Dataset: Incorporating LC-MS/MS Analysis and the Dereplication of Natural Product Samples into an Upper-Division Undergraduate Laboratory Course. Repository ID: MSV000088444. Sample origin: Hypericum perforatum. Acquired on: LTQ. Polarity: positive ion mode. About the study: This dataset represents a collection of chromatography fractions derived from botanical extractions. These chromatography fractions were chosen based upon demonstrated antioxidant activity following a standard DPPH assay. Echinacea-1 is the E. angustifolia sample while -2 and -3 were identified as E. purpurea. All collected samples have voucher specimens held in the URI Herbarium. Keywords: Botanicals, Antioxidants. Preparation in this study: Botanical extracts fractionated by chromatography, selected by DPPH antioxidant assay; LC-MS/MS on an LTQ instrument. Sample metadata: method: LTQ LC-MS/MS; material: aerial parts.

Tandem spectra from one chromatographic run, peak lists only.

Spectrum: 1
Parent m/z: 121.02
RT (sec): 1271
92.87  100
104.89  39
120.96  35
78.86  13
90.86  2
100.47  1
$$$$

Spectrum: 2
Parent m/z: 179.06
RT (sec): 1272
136.92  100
160.91  74
120.92  21
137.87  21
150.89  16
133.04  11
122.94  10
94.98  9
108.95  8
118.98  7
134.93  5
179.07  4
106.86  4
80.94  3
$$$$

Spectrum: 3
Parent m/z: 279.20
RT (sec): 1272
261.06  100
221.11  60
243.22  23
219.12  19
203.07  19
233.13  18
200.99  15
187.04  15
209.02  15
191.15  15
204.92  15
178.98  14
147.10  13
163.07  11
$$$$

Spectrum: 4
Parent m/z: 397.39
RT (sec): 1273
379.23  100
337.33  15
209.01  14
309.12  13
339.22  12
267.16  9
397.48  9
158.96  7
279.12  7
351.20  7
227.15  6
335.15  6
307.15  6
299.20  6
$$$$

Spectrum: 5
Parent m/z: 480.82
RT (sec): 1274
462.32  100
463.40  69
420.39  55
421.14  50
419.38  42
407.20  41
434.34  35
391.25  33
336.41  30
295.20  26
452.63  24
392.29  24
406.17  23
393.32  21
$$$$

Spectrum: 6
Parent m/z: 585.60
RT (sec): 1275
567.30  100
544.20  37
453.22  26
549.38  25
525.53  19
381.15  19
551.23  18
541.26  17
347.16  16
497.32  16
568.34  16
325.33  15
493.27  14
279.33  14
$$$$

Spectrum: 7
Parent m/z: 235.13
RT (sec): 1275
217.08  100
179.07  78
189.08  30
175.13  26
176.99  24
193.06  20
207.15  19
160.87  16
190.80  14
199.07  10
123.02  10
165.12  8
194.05  8
136.85  7
$$$$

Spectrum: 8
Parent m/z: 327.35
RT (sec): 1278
309.20  100
186.06  67
187.17  42
327.32  38
266.12  35
282.12  25
280.80  24
291.16  23
98.91  22
267.22  22
252.95  20
211.03  15
196.97  13
299.20  12
$$$$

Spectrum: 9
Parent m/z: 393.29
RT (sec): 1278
375.17  100
157.05  96
295.22  89
253.22  80
335.16  65
239.11  63
225.08  61
309.26  56
197.03  54
171.06  52
211.03  50
158.95  49
281.15  48
183.03  46
$$$$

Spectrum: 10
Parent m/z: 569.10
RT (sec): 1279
550.43  100
551.40  71
508.36  43
509.43  33
533.08  32
510.91  31
381.20  26
569.38  24
455.23  21
523.19  21
365.19  18
277.07  17
404.38  16
481.39  16
$$$$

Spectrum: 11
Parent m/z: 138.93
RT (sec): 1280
120.95  100
96.90  52
110.91  36
139.03  13
94.90  13
92.84  10
97.87  9
68.88  7
80.89  4
82.80  3
95.94  2
109.12  1
78.90  1
$$$$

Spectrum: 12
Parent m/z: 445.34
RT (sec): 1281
176.93  100
427.24  64
403.38  44
399.45  22
375.28  15
179.03  13
409.39  13
347.21  9
417.36  8
361.06  8
389.46  7
333.15  7
289.22  7
385.36  7
$$$$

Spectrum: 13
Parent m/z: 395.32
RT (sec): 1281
255.22  100
377.22  95
241.19  82
159.07  68
297.17  59
144.99  58
213.09  54
146.92  51
173.01  49
337.19  48
199.12  47
335.35  46
227.10  44
186.96  43
$$$$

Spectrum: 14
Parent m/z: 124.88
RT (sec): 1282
106.83  100
96.81  84
124.95  22
82.92  14
80.89  10
68.88  7
78.80  3
82.30  2
$$$$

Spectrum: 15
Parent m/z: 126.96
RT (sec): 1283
108.89  100
98.95  16
84.88  14
56.92  7
82.83  7
126.99  5
80.79  5
70.86  3
68.88  2
94.75  2
81.55  1
$$$$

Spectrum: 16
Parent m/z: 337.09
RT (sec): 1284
319.15  100
279.19  40
249.20  23
291.30  16
274.99  13
290.66  11
276.42  11
277.27  11
237.17  9
262.98  7
301.24  7
223.04  7
295.29  7
215.05  7
$$$$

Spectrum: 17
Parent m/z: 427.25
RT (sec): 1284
409.28  100
399.49  23
391.41  23
184.90  16
381.35  15
367.21  13
296.99  13
315.17  13
383.21  12
353.25  11
385.36  11
369.20  10
203.03  10
329.35  9
$$$$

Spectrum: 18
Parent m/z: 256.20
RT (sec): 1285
238.11  100
101.89  64
87.93  50
137.01  29
116.06  21
214.03  18
215.01  18
200.08  16
172.08  16
228.13  10
256.36  9
197.94  9
186.16  8
196.06  8
$$$$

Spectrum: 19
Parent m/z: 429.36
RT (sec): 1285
411.34  100
393.28  39
385.30  27
383.42  9
271.14  6
399.49  4
369.37  4
253.18  3
175.04  3
281.19  3
327.27  3
313.35  3
295.26  3
299.14  3
$$$$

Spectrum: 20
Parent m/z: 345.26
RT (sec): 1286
345.10  100
284.19  22
327.34  8
301.12  4
257.07  2
317.31  2
299.16  2
287.10  2
302.18  1
256.06  1
255.26  1
273.26  1
285.15  1
173.22  1
$$$$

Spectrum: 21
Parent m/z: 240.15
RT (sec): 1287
182.92  100
108.84  75
94.85  71
240.24  53
122.89  23
222.17  18
80.78  15
212.10  11
165.18  11
82.88  10
194.04  9
84.92  8
196.08  7
98.90  7
$$$$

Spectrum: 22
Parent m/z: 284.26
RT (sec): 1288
284.39  100
266.12  47
87.96  45
256.09  34
101.96  26
200.13  24
241.20  20
242.13  20
214.22  20
130.17  17
238.12  12
224.26  10
158.11  10
255.30  8
$$$$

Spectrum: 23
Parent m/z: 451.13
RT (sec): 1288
433.34  100
393.22  46
391.27  36
410.05  29
432.64  25
415.24  21
405.25  21
305.23  14
307.12  13
389.31  13
279.12  12
363.26  11
277.18  11
407.37  10
$$$$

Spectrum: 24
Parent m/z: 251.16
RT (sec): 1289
233.12  100
192.92  33
204.95  28
123.01  26
215.11  25
191.03  19
152.89  16
209.02  16
175.04  14
195.07  13
177.05  13
207.14  11
162.99  10
129.00  9
$$$$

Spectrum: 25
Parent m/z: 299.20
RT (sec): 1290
281.19  100
268.15  61
254.30  40
99.00  39
271.24  37
238.10  25
282.31  22
239.08  15
263.08  12
253.16  11
225.19  8
255.96  7
171.06  7
201.17  7
$$$$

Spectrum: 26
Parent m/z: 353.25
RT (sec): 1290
335.21  100
295.15  35
317.17  17
293.17  16
265.08  13
307.17  11
165.12  9
195.04  9
186.99  8
251.08  7
353.48  7
291.29  7
208.99  7
277.20  6
$$$$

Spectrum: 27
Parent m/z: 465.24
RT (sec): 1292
447.38  100
429.44  18
405.26  16
419.35  14
446.75  12
407.30  12
401.41  8
403.27  7
377.27  7
428.80  6
307.15  6
363.25  5
365.24  5
445.41  5
$$$$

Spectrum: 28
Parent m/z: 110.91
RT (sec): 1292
90.31  100
68.90  25
92.94  12
110.88  10
82.80  9
99.33  8
98.73  1
66.96  1
$$$$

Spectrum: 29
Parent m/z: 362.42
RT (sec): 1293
242.19  100
241.23  100
118.99  63
119.99  59
240.31  42
244.27  32
243.16  30
344.18  22
121.00  17
345.10  13
301.27  12
118.21  11
305.19  11
362.13  7
$$$$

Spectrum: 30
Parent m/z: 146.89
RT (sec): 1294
105.76  100
118.91  30
104.98  18
146.99  18
128.94  6
90.91  2
100.94  1
$$$$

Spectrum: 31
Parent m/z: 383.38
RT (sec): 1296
366.31  100
365.11  98
243.12  61
161.08  57
273.13  51
229.23  48
203.07  38
271.19  38
147.04  33
189.04  33
257.03  31
367.44  27
215.11  24
175.10  24
$$$$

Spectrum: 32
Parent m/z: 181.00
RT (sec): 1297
162.99  100
122.97  56
138.90  34
120.96  30
134.95  19
152.99  18
137.06  12
139.91  12
124.79  12
144.99  10
106.99  7
110.89  6
181.05  6
108.97  5
$$$$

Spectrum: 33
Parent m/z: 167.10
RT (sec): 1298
149.03  100
138.92  42
121.04  34
124.94  32
122.86  28
108.89  23
106.95  22
110.98  21
94.92  19
125.85  10
146.50  5
167.01  4
96.84  4
92.92  3
$$$$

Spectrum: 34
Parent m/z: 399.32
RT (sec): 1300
384.35  100
381.32  51
399.49  31
397.46  31
296.37  26
171.04  8
338.24  7
341.33  7
137.00  6
255.07  6
267.15  6
173.07  6
370.96  5
175.10  5
$$$$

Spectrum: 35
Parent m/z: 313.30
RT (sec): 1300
295.21  100
268.24  46
252.06  24
267.19  18
271.31  17
255.10  15
180.90  13
277.17  12
113.00  12
185.05  10
285.24  9
257.29  9
196.97  8
214.83  8
$$$$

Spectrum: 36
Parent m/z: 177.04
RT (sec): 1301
159.04  100
148.95  49
135.01  48
120.97  30
106.94  12
132.97  12
118.87  11
176.94  9
131.00  9
135.96  6
94.92  6
80.91  5
105.02  4
92.92  3
$$$$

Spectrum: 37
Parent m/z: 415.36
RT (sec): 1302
397.34  100
379.38  16
255.14  12
319.20  11
369.35  7
354.48  5
229.19  5
355.38  5
271.26  5
357.26  5
168.83  5
299.28  4
161.17  4
341.25  4
$$$$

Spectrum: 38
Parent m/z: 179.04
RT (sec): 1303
136.96  100
161.03  73
137.81  29
151.02  21
120.84  18
122.91  12
132.94  10
108.94  8
118.99  7
94.85  7
106.90  6
134.95  5
178.95  3
92.97  2
$$$$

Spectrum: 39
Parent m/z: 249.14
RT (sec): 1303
231.02  100
203.06  26
207.10  25
213.09  22
191.03  21
221.08  16
189.03  16
175.07  10
204.92  9
149.00  8
173.25  8
193.09  7
160.82  7
152.98  7
$$$$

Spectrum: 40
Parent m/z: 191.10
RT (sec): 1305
134.99  100
120.89  79
148.95  72
172.98  33
106.90  26
108.96  25
162.95  20
94.90  19
132.94  12
122.94  8
131.01  6
145.07  5
146.97  4
80.99  4
$$$$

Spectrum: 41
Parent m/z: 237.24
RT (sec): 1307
219.14  100
179.03  35
177.03  24
201.04  22
191.09  20
195.89  17
194.93  15
208.99  14
163.03  12
148.94  10
181.16  10
122.80  9
108.91  8
193.05  8
$$$$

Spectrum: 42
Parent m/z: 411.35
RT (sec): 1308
393.37  100
295.19  12
253.15  12
175.03  10
239.17  10
383.32  8
281.24  6
225.14  6
271.20  6
159.05  6
213.09  6
157.09  5
189.02  5
309.30  4
$$$$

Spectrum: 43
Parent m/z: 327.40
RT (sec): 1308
309.16  100
253.23  72
226.27  29
282.14  28
266.21  23
283.10  18
267.25  16
243.10  12
217.17  12
285.99  12
281.04  11
211.14  11
122.89  10
270.91  9
$$$$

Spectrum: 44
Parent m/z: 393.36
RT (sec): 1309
156.91  100
295.37  94
253.21  79
375.29  66
281.23  63
239.10  61
170.99  51
159.08  50
225.08  44
309.30  40
337.38  35
210.93  34
199.00  31
197.17  28
$$$$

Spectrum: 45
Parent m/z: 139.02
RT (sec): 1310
120.85  100
96.81  41
94.96  21
110.85  20
138.95  18
92.86  8
97.85  5
80.90  4
82.95  4
68.89  4
56.81  2
121.45  1
78.85  1
106.87  1
$$$$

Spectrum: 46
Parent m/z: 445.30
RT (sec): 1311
177.02  100
427.34  64
403.29  45
399.41  20
319.24  12
417.43  11
333.30  11
375.35  10
179.01  10
347.29  10
409.41  8
389.28  7
361.15  7
192.99  7
$$$$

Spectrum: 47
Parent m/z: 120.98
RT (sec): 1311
92.88  100
120.97  39
104.95  36
78.88  12
105.95  1
$$$$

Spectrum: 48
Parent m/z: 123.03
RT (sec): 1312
122.91  100
80.81  60
94.78  46
56.90  8
66.88  8
78.87  2
81.89  1
104.98  1
$$$$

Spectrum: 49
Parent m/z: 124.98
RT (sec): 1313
106.90  100
96.85  62
124.97  17
82.89  14
68.90  5
80.93  4
78.87  3
104.59  1
66.93  1
84.91  1
$$$$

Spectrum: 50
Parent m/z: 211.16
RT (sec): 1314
192.97  100
165.03  25
175.11  24
151.07  18
168.97  16
136.89  14
146.97  13
153.03  12
122.97  10
183.02  9
108.93  9
169.91  9
107.10  5
196.13  5
$$$$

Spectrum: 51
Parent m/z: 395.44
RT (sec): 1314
377.26  100
359.28  41
255.16  40
297.07  40
241.20  34
146.98  30
339.29  28
226.97  28
335.24  28
159.00  28
199.00  25
187.07  24
213.18  23
145.00  20
$$$$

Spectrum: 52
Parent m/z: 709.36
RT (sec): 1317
691.51  100
649.42  73
709.51  56
297.28  30
447.45  25
579.40  21
507.33  19
373.22  18
489.53  18
575.48  18
520.48  18
521.55  18
339.40  17
419.26  17
$$$$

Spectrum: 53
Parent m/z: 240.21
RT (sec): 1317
108.98  100
183.10  97
240.22  65
94.89  57
123.03  26
82.84  24
222.04  22
80.95  20
165.00  16
198.98  15
212.10  13
181.91  6
84.88  6
212.97  5
$$$$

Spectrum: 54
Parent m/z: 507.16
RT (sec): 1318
489.43  100
449.37  66
447.36  58
488.83  56
471.38  28
461.30  24
445.29  24
433.33  23
413.02  19
351.28  19
421.29  17
307.25  16
339.16  16
293.14  15
$$$$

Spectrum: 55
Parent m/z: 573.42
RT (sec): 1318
555.27  100
537.28  30
513.40  24
312.63  19
485.26  18
443.19  16
297.22  15
527.35  15
200.97  13
367.30  12
254.92  11
193.05  11
472.75  9
253.09  9
$$$$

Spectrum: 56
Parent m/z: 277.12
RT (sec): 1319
235.05  100
259.12  49
134.98  36
149.02  24
236.07  23
221.11  14
241.19  14
231.11  11
249.21  11
120.92  10
219.06  8
177.07  8
162.93  8
146.92  8
$$$$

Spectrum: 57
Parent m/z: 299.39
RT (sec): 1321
281.16  100
271.25  98
268.20  76
98.93  65
254.20  35
282.31  34
253.00  22
238.15  16
263.24  13
187.05  12
116.99  11
225.16  11
122.97  10
239.12  10
$$$$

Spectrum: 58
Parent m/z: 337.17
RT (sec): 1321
319.19  100
279.08  37
291.04  16
249.17  15
277.15  15
237.16  10
122.89  8
301.16  8
276.26  7
209.06  7
263.17  7
232.90  7
193.07  7
295.19  7
$$$$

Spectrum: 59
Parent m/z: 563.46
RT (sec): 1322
563.38  100
545.35  30
505.37  13
517.46  7
527.26  6
503.24  6
307.20  5
519.24  5
461.39  4
475.36  4
399.29  4
323.30  3
343.24  3
365.46  3
$$$$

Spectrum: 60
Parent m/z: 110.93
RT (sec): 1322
90.25  100
68.86  30
99.14  12
110.86  11
92.93  7
82.86  6
90.97  3
54.83  2
$$$$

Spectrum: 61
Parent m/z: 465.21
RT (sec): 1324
447.44  100
446.38  28
429.47  17
419.37  16
407.23  14
405.33  13
377.38  8
401.46  7
403.27  7
335.22  6
176.87  5
428.49  5
445.49  5
279.31  5
$$$$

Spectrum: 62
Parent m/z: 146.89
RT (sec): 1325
105.84  100
118.96  42
104.87  15
147.00  10
90.81  4
128.26  3
129.09  2
80.98  1
106.65  1
$$$$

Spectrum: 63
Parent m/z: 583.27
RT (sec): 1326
565.43  100
564.43  86
523.08  56
524.31  51
547.38  33
525.45  26
451.22  25
539.19  23
453.31  23
265.02  23
423.35  22
295.10  22
309.26  20
509.34  19
$$$$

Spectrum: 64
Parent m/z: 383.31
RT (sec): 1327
365.33  100
243.20  82
229.18  61
161.03  60
201.05  55
253.13  50
137.02  50
147.00  50
134.98  44
215.17  41
347.30  39
273.35  38
189.15  38
323.42  37
$$$$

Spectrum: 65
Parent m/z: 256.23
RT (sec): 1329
241.98  100
227.11  88
238.11  55
87.98  34
101.95  27
137.00  22
200.05  16
256.25  13
172.02  10
115.91  10
186.01  10
215.06  10
158.14  9
196.04  7
$$$$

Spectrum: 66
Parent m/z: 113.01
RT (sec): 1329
84.78  100
94.93  93
91.73  46
92.97  31
92.34  25
66.82  19
70.80  11
113.02  11
56.89  10
83.04  10
97.89  7
100.93  4
54.97  3
80.89  2
$$$$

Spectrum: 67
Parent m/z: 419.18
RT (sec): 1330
401.07  100
361.16  47
359.20  34
373.43  31
375.20  31
331.20  29
383.31  23
275.17  20
195.14  20
404.26  18
177.17  17
293.16  17
278.94  16
402.33  12
$$$$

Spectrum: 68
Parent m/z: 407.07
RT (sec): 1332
389.34  100
347.33  51
349.25  34
388.57  26
319.25  24
361.18  22
371.19  21
407.14  20
363.13  18
307.23  16
345.20  12
277.19  11
333.19  10
305.42  10
$$$$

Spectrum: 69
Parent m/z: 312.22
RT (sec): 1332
294.12  100
270.99  22
276.03  20
291.66  20
214.48  19
312.13  17
256.19  17
138.99  17
237.97  16
270.19  15
205.82  15
289.75  15
239.49  13
261.80  11
$$$$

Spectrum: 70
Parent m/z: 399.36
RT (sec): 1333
384.43  100
381.33  65
399.38  52
397.43  39
172.99  17
383.77  11
171.11  10
158.94  8
255.12  8
366.31  8
267.09  7
296.32  7
367.29  6
311.05  6
$$$$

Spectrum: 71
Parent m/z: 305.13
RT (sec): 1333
241.13  100
287.14  48
217.07  42
259.07  34
269.21  31
245.02  27
305.19  14
258.16  11
271.20  10
247.20  10
255.12  10
273.13  9
270.18  9
277.21  8
$$$$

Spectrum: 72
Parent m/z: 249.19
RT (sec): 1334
231.11  100
191.07  30
203.03  21
189.03  15
221.06  15
213.11  13
123.00  13
205.16  12
207.09  10
175.07  9
193.05  9
164.95  9
160.64  8
187.20  7
$$$$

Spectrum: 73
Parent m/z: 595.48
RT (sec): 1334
577.28  100
535.42  38
507.34  28
537.23  21
463.25  20
534.76  19
309.07  18
549.35  18
559.47  17
465.29  15
481.36  15
493.41  15
341.21  14
367.20  14
$$$$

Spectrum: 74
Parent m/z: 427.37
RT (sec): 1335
409.33  100
399.40  30
381.49  27
185.04  24
427.43  23
315.07  21
383.42  20
385.36  19
202.96  18
217.06  16
245.10  16
283.20  16
367.36  15
391.31  14
$$$$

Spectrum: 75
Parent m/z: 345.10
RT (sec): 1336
345.04  100
284.22  32
283.36  11
327.09  11
299.10  6
301.00  4
257.16  3
300.08  3
271.16  2
273.20  2
255.10  2
317.20  2
282.58  2
256.12  1
$$$$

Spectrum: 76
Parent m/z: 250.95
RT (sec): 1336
232.91  100
193.09  54
215.14  28
205.09  28
190.99  20
209.04  18
122.94  18
181.27  16
174.97  12
108.85  12
163.02  10
195.16  10
124.87  9
187.05  8
$$$$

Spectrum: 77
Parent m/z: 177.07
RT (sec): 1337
159.03  100
148.98  54
134.93  39
120.95  38
130.98  19
106.94  18
119.01  15
133.01  10
94.90  8
177.01  7
88.86  5
104.85  3
135.87  3
116.85  3
$$$$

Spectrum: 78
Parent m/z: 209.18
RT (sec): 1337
191.03  100
209.03  37
167.06  34
163.06  32
149.03  27
167.91  24
150.94  23
153.02  20
106.95  18
108.99  18
194.16  18
120.98  16
135.10  15
173.08  13
$$$$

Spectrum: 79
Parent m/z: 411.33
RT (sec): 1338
393.28  100
295.18  11
175.08  11
253.12  10
239.19  8
383.42  8
281.18  6
271.16  6
299.13  5
157.07  5
213.07  5
144.90  5
225.11  5
159.01  5
$$$$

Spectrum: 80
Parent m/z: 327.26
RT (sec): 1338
309.25  100
253.05  45
282.24  27
291.12  26
266.05  26
217.15  18
281.08  17
239.08  14
285.13  13
136.97  12
268.84  12
267.10  11
215.10  11
255.14  10
$$$$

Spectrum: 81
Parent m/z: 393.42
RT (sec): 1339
295.22  100
253.09  89
157.03  87
239.07  64
281.20  62
158.98  52
171.00  46
375.30  45
211.17  42
335.26  40
309.29  40
199.09  39
225.20  37
196.94  34
$$$$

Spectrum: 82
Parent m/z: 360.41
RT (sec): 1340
268.28  100
240.30  26
118.92  12
360.24  6
299.12  4
242.23  3
343.33  2
342.30  2
136.00  1
$$$$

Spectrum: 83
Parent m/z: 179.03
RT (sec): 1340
136.95  100
161.07  73
137.86  31
132.94  17
120.94  16
151.03  15
94.88  11
122.95  10
119.00  7
109.00  6
178.98  6
106.94  3
134.97  3
92.95  2
$$$$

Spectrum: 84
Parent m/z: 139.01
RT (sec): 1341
120.86  100
96.84  54
94.85  29
110.90  29
138.97  23
92.78  13
80.88  9
97.72  7
95.93  5
68.77  4
82.77  3
98.69  2
78.76  2
110.09  1
$$$$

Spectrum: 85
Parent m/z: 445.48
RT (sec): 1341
176.99  100
427.30  57
403.38  45
399.36  17
389.30  11
179.00  11
417.43  9
375.35  8
428.58  8
319.27  8
361.29  8
347.24  8
333.27  7
203.03  7
$$$$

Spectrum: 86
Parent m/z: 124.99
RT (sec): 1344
106.82  100
96.89  74
82.80  18
124.96  16
80.96  14
68.86  9
78.80  3
96.29  1
57.05  1
66.90  1
94.86  1
$$$$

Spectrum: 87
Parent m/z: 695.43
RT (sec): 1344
677.27  100
635.40  81
621.41  60
493.40  54
659.57  53
607.32  48
593.41  39
521.30  38
525.61  36
419.04  34
329.31  33
649.16  32
303.13  25
392.99  25
$$$$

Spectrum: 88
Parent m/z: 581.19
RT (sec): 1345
563.31  100
521.47  60
562.62  48
520.47  46
463.20  35
545.57  33
351.26  32
323.13  30
333.67  28
409.29  28
334.96  28
278.62  28
361.38  26
407.42  26
$$$$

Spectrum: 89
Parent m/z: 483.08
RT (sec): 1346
465.37  100
350.98  57
464.38  51
353.10  46
422.87  37
393.35  33
309.11  27
446.57  26
283.15  25
451.23  24
223.17  24
425.35  23
296.95  23
252.95  22
$$$$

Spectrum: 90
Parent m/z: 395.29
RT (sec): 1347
377.21  100
335.25  42
159.00  42
255.14  40
337.23  38
241.04  37
187.08  27
297.16  26
227.14  25
172.99  25
359.32  23
144.90  23
283.27  21
161.03  21
$$$$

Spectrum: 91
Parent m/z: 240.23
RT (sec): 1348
108.97  100
183.08  74
94.94  73
240.24  65
222.04  26
82.91  20
80.91  17
182.45  16
212.08  13
123.00  11
165.05  11
198.97  8
84.94  7
96.81  7
$$$$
